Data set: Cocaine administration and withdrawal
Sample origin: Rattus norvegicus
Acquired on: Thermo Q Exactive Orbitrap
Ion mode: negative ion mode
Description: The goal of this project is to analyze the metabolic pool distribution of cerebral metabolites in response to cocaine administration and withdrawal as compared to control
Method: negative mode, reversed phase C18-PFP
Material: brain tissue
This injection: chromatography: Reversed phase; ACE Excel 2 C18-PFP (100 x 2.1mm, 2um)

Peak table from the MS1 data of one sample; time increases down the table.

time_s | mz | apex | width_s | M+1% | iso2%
322 | 807.2 | 1.9e4 | 3 | - | -
322 | 888.0 | 1.9e4 | 4 | 72 | -
322 | 862.4 | 1.3e4 | 3 | - | -
322 | 778.3 | 2.8e4 | 5 | - | -
322 | 411.0 | 2.7e4 | 3 | - | -
322 | 781.6 | 1.3e4 | 3 | - | -
322 | 355.4 | 1.3e4 | 3 | - | -
322 | 455.4 | 1.2e4 | 3 | - | -
322 | 471.5 | 1.1e4 | 3 | - | -
322 | 400.4 | 1.1e4 | 2 | - | -
322 | 93.0 | 1.0e4 | 3 | - | -
322 | 932.1 | 9.2e3 | 5 | - | -
323 | 533.9 | 3.5e4 | 2 | - | -
323 | 519.4 | 3.2e4 | 3 | - | -
323 | 417.4 | 3.1e4 | 3 | - | -
323 | 893.2 | 3.0e4 | 2 | - | -
323 | 791.8 | 2.6e4 | 3 | - | -
323 | 653.4 | 2.5e4 | 2 | - | -
323 | 251.3 | 2.1e4 | 2 | - | -
323 | 572.4 | 1.4e4 | 3 | - | -
323 | 159.0 | 5.6e3 | 4 | - | -
323 | 921.3 | 3.6e4 | 2 | - | -
323 | 363.0 | 3.4e4 | 2 | - | -
323 | 431.2 | 3.1e4 | 2 | - | -
323 | 830.2 | 3.1e4 | 3 | - | -
323 | 726.4 | 2.8e4 | 2 | - | -
323 | 489.3 | 2.6e4 | 3 | - | -
323 | 842.3 | 2.4e4 | 2 | - | -
323 | 157.2 | 2.1e4 | 3 | - | -
323 | 390.1 | 2.1e4 | 3 | - | -
323 | 880.4 | 2.0e4 | 3 | - | -
323 | 179.2 | 1.6e4 | 3 | - | -
323 | 215.2 | 1.5e4 | 3 | - | -
323 | 736.3 | 1.4e4 | 3 | - | -
323 | 143.1 | 1.4e4 | 4 | - | -
323 | 552.5 | 1.0e4 | 3 | - | -
323 | 171.3 | 1.0e4 | 2 | - | -
323 | 313.1 | 2.6e4 | 3 | - | -
323 | 719.6 | 2.2e4 | 2 | - | -
323 | 878.9 | 2.1e4 | 4 | - | -
